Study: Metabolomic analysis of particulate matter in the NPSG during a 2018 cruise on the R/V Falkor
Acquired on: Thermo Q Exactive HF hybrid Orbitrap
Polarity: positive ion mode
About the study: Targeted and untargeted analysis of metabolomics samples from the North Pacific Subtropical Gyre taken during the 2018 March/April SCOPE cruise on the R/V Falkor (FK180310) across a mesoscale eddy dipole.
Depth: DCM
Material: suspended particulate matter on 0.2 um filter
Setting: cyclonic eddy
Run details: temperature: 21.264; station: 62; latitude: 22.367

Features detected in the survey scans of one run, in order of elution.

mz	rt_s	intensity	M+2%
607.560	557	3.6e4	-
396.046	557	3.5e4	-
236.987	557	3.5e4	-
358.510	557	3.1e4	-
613.052	557	2.9e4	-
420.551	558	2.5e5	-
603.066	558	2.3e5	-
604.065	558	2.2e5	-
289.041	558	1.8e5	-
549.065	558	1.8e5	-
392.052	558	1.5e5	-
184.145	558	1.5e5	-
712.569	558	1.5e5	-
870.080	558	1.4e5	-
416.557	558	1.4e5	-
140.107	558	9.1e4	-
394.048	558	8.9e4	-
874.572	558	6.8e4	-
422.548	558	6.6e4	-
550.562	558	6.1e4	-
578.562	558	5.2e4	-
556.554	558	4.9e4	-
446.553	558	4.6e4	-
725.050	558	3.8e4	-
313.546	559	1.3e5	-
121.069	559	1.1e5	-
711.570	559	1.0e5	-
172.145	559	1.0e5	-
717.561	559	4.4e4	-
823.067	559	4.0e4	-
86.097	560	2.1e5	-
94.546	560	1.7e5	-
144.113	560	9.0e4	-
138.103	560	7.8e4	-
134.118	560	6.9e4	-
759.029	560	4.1e4	-
312.547	560	2.3e5	-
109.076	560	2.0e5	-
126.103	560	1.7e5	-
664.059	560	1.5e5	-
110.060	560	1.2e5	-
170.140	560	1.2e5	-
471.557	560	1.1e5	-
473.554	560	1.0e5	-
548.067	560	6.6e4	-
99.092	560	6.1e4	-
170.129	560	5.9e4	-
200.140	560	5.7e4	-
579.561	560	5.1e4	-
158.129	560	4.5e4	-
817.076	560	4.1e4	-
196.067	560	4.0e4	-
180.038	560	2.9e4	-
128.118	561	2.2e5	-
151.087	561	1.6e5	-
114.103	561	1.5e5	-
85.077	561	1.0e5	-
88.088	561	1.0e5	-
112.087	561	9.6e4	-
117.055	561	8.3e4	-
139.098	561	7.1e4	-
180.106	561	6.1e4	-
145.097	561	5.4e4	-
527.556	561	5.3e4	-
659.065	561	4.3e4	-
113.071	561	3.8e4	-
528.555	561	3.8e4	-
105.045	561	3.0e4	-
451.045	561	2.8e4	-
121.076	562	8.2e4	-
502.052	562	5.8e4	-
199.014	562	4.6e4	-
121.089	562	4.4e4	-
559.050	562	2.9e4	-
86.072	563	2.5e5	-
443.058	563	1.3e5	-
878.069	563	9.4e4	-
127.098	563	5.0e4	-
601.019	563	4.7e4	-
760.028	563	4.2e4	-
117.114	564	1.9e5	-
505.048	564	1.6e5	-
103.051	564	1.1e5	-
363.553	564	8.8e4	-
740.567	564	4.7e4	-
761.026	564	4.0e4	-
217.963	564	3.7e4	-
469.561	564	3.4e4	-
309.041	564	3.2e4	-
602.017	564	3.1e4	-
178.041	564	2.8e4	-
94.546	565	2.3e5	-
76.027	565	6.9e4	-
367.094	565	4.8e4	-
91.543	565	4.4e4	-
359.509	565	3.5e4	-
83.038	565	2.7e4	-
188.969	566	3.0e4	-
156.978	567	2.1e5	-
166.957	567	2.1e5	-
153.984	567	1.7e5	-
205.987	567	1.5e5	-
101.072	567	1.2e5	-
209.981	567	6.9e4	-
762.025	567	3.9e4	-
164.960	568	1.9e5	-
181.986	568	1.1e5	-
170.010	568	8.3e4	-
172.007	568	7.7e4	-
185.981	568	5.7e4	-
184.968	568	5.2e4	-
176.992	568	4.9e4	-
157.988	568	4.0e4	-
174.988	569	1.1e5	-
168.954	569	8.5e4	-
219.960	569	6.1e4	-
227.316	569	3.2e4	-
174.995	570	1.6e5	-
168.961	570	1.5e5	-
182.971	570	5.5e4	-
128.983	570	3.8e4	-
221.958	570	3.1e4	-
95.049	570	3.0e4	-
356.280	570	2.9e4	-
111.040	571	9.1e4	-
133.968	571	5.2e4	-
186.971	571	4.4e4	-
174.011	572	3.9e4	-
195.010	573	2.3e5	-
200.008	573	2.3e5	-
207.984	573	1.6e5	-
183.984	573	1.2e5	-
170.958	573	9.7e4	-
162.076	573	6.8e4	-
293.932	573	6.6e4	-
64.017	573	4.6e4	-
599.022	573	3.1e4	-
214.144	573	3.0e4	-
209.987	574	1.9e5	-
211.984	574	1.2e5	-
159.077	574	1.0e5	-
185.031	575	8.4e4	-
158.981	576	2.3e5	-
117.955	576	1.1e5	-
157.939	576	4.2e4	-
287.933	577	2.0e5	-
117.991	577	7.5e4	-
293.923	577	6.1e4	-
265.930	577	5.5e4	-
291.934	577	4.7e4	-
152.128	577	4.3e4	-
99.980	578	1.5e5	-
198.965	578	1.1e5	-
200.963	578	8.4e4	-
383.853	578	6.9e4	-
210.076	578	6.8e4	-
252.904	578	6.5e4	-
250.907	578	5.8e4	-
292.888	578	5.4e4	-
101.978	578	5.2e4	-
275.956	578	5.0e4	-
236.927	578	3.8e4	-
142.007	579	1.9e5	-
186.028	579	1.3e5	-
294.885	579	1.1e5	-
145.001	579	8.6e4	-
296.882	579	6.2e4	-
122.547	579	5.4e4	-
292.928	579	4.0e4	-
198.997	580	2.2e5	-
257.990	580	9.6e4	-
259.987	580	9.0e4	-
95.050	580	6.3e4	-
199.998	580	6.0e4	-
197.097	580	5.8e4	-
129.066	580	4.3e4	-
194.056	580	4.0e4	-
192.102	580	3.9e4	-
200.995	581	1.7e5	-
214.975	581	8.5e4	-
139.973	581	4.3e4	-
184.105	581	4.3e4	-
132.066	581	3.6e4	-
192.087	581	3.5e4	-
227.092	581	3.4e4	-
83.086	581	3.3e4	-
190.108	583	2.3e5	-
218.139	583	2.0e5	-
156.077	583	1.9e5	-
240.023	583	1.7e5	-
220.118	583	1.3e5	-
302.160	583	6.6e4	-
200.042	583	6.5e4	-
199.042	584	2.4e5	-
313.001	584	2.1e5	30
180.045	584	1.8e5	-
130.047	584	1.4e5	-
241.019	584	1.1e5	-
165.051	584	1.0e5	-
201.039	584	7.9e4	-
